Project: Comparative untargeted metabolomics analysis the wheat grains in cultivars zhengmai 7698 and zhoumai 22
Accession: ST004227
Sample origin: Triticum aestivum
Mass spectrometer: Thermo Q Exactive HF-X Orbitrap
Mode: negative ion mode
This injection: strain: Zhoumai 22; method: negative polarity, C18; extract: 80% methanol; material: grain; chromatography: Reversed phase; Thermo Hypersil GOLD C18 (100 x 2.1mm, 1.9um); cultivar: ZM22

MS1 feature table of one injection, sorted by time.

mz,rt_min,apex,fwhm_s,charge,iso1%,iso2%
420.9921,2.25,1.4e6,9,-,-,-
561.1675,2.25,1.4e6,8,1,27,-
289.9368,2.26,3.1e6,17,-,-,-
448.9929,2.26,2.4e6,9,1,13,-
191.0324,2.27,2.8e6,11,-,-,-
190.8816,2.27,1.7e6,3,-,-,-
217.0350,2.27,1.5e6,23,-,-,-
290.0883,2.28,1.7e6,17,-,-,-
141.0184,2.28,1.7e6,6,-,-,-
190.9973,2.28,1.4e6,3,-,-,-
137.0235,2.31,3.2e6,41,-,-,-
288.1203,2.31,1.8e6,10,1,12,-
133.0132,2.32,8.4e6,8,-,-,-
160.0607,2.33,3.0e6,28,1,7,-
133.0496,2.36,3.5e6,14,1,6,-
141.0184,2.37,1.6e6,7,-,-,-
196.0222,2.38,3.3e6,10,1,6,-
168.0659,2.39,1.3e6,10,-,-,-
151.0253,2.40,4.0e6,8,1,6,5
130.0499,2.41,4.5e6,43,-,-,-
172.0609,2.42,1.9e6,14,1,8,-
330.1197,2.43,3.0e6,10,1,13,-
116.9275,2.45,2.5e6,116,-,-,-
289.0680,2.46,4.3e6,12,1,12,-
279.0391,2.47,8.7e6,11,1,11,34
311.0499,2.47,1.4e6,11,1,12,-
359.0736,2.48,1.7e6,8,1,16,-
141.0184,2.51,1.6e6,5,-,-,-
133.0133,2.52,4.9e6,7,-,-,-
611.1456,2.58,2.1e6,10,1,28,11
244.9616,2.58,1.5e6,17,-,-,-
182.9906,2.59,7.6e6,17,1,6,-
252.9967,2.59,3.0e6,11,1,10,4
172.9616,2.60,1.7e6,16,-,-,-
231.0146,2.60,1.6e6,10,-,-,-
255.0124,2.61,1.8e6,14,-,-,-
160.8413,2.67,5.5e6,29,1,3,95
164.8354,2.68,1.7e6,29,-,-,-
223.0281,2.74,1.6e6,22,-,-,-
260.0236,2.81,1.9e6,12,1,9,-
170.0452,2.82,2.1e6,27,1,9,-
185.0062,2.83,2.8e6,25,1,8,-
206.9884,2.83,2.4e6,17,1,7,-
200.9714,2.83,1.6e6,20,-,-,-
257.0280,2.83,1.5e6,13,1,10,-
141.0184,2.86,1.7e6,24,-,-,-
180.0661,2.91,6.5e6,15,-,-,-
134.0462,2.91,3.8e6,39,-,-,-
248.0541,2.92,2.5e6,14,1,11,-
141.0184,2.97,1.8e6,12,1,8,-
132.8669,3.08,4.2e6,5,-,-,-
137.0235,3.11,3.1e6,24,-,-,-
132.8669,3.16,4.0e6,2,-,-,-
178.9772,3.18,3.3e6,161,1,4,-
141.0184,3.32,1.8e6,4,-,-,-
645.1895,3.34,1.7e6,16,1,29,-
134.0463,3.35,7.4e6,19,-,-,-
141.0184,3.40,1.8e6,4,-,-,-
143.0341,3.43,3.4e6,37,-,-,-
263.0442,3.45,1.5e6,18,1,10,-
137.0235,3.46,3.2e6,5,-,-,-
141.0184,3.46,1.8e6,4,-,-,-
227.0672,3.46,1.8e6,19,1,11,-
273.0731,3.46,1.4e6,16,1,12,-
143.0340,3.53,4.0e6,5,-,-,-
302.0664,3.53,5.3e6,22,1,11,33
137.0235,3.53,3.2e6,4,-,-,-
130.0864,3.53,2.6e6,73,-,-,-
266.0897,3.53,1.7e6,24,1,9,-
312.0953,3.55,7.4e6,18,1,11,2
132.8669,3.57,3.5e6,8,-,-,-
143.0341,3.58,4.6e6,3,-,-,-
137.0235,3.60,3.0e6,10,-,-,-
143.0341,3.62,4.7e6,9,1,8,-
141.0184,3.62,1.8e6,13,-,-,-
141.0184,3.73,1.8e6,3,-,-,-
205.0350,3.75,3.7e6,21,1,8,-
132.8669,3.79,4.4e6,13,-,-,-
137.0235,3.79,3.0e6,4,-,-,-
134.8644,3.80,4.5e6,101,-,-,-
136.8621,3.80,1.4e6,136,-,-,-
146.9378,3.80,1.4e6,149,-,-,-
207.9309,3.81,1.9e6,147,-,-,-
132.8669,3.85,4.2e6,5,-,-,-
137.0235,3.86,3.0e6,4,-,-,-
141.0184,3.89,1.7e6,5,-,-,-
137.0235,3.92,3.0e6,4,-,-,-
132.8669,3.92,4.0e6,5,-,-,-
206.9724,3.92,2.4e6,153,-,-,-
141.0184,3.95,1.6e6,4,-,-,-
132.8669,4.00,4.0e6,3,-,-,-
141.0184,4.03,1.7e6,4,-,-,-
132.8669,4.08,4.2e6,9,-,-,-
141.0184,4.10,1.7e6,7,-,-,-
282.0847,4.11,7.6e6,17,-,-,-
267.0736,4.12,2.1e6,20,-,-,-
190.9280,4.22,4.2e6,148,-,-,-
141.0184,4.22,1.6e6,5,-,-,-
132.8669,4.24,4.3e6,5,-,-,-
661.1844,4.26,2.0e6,15,-,-,-
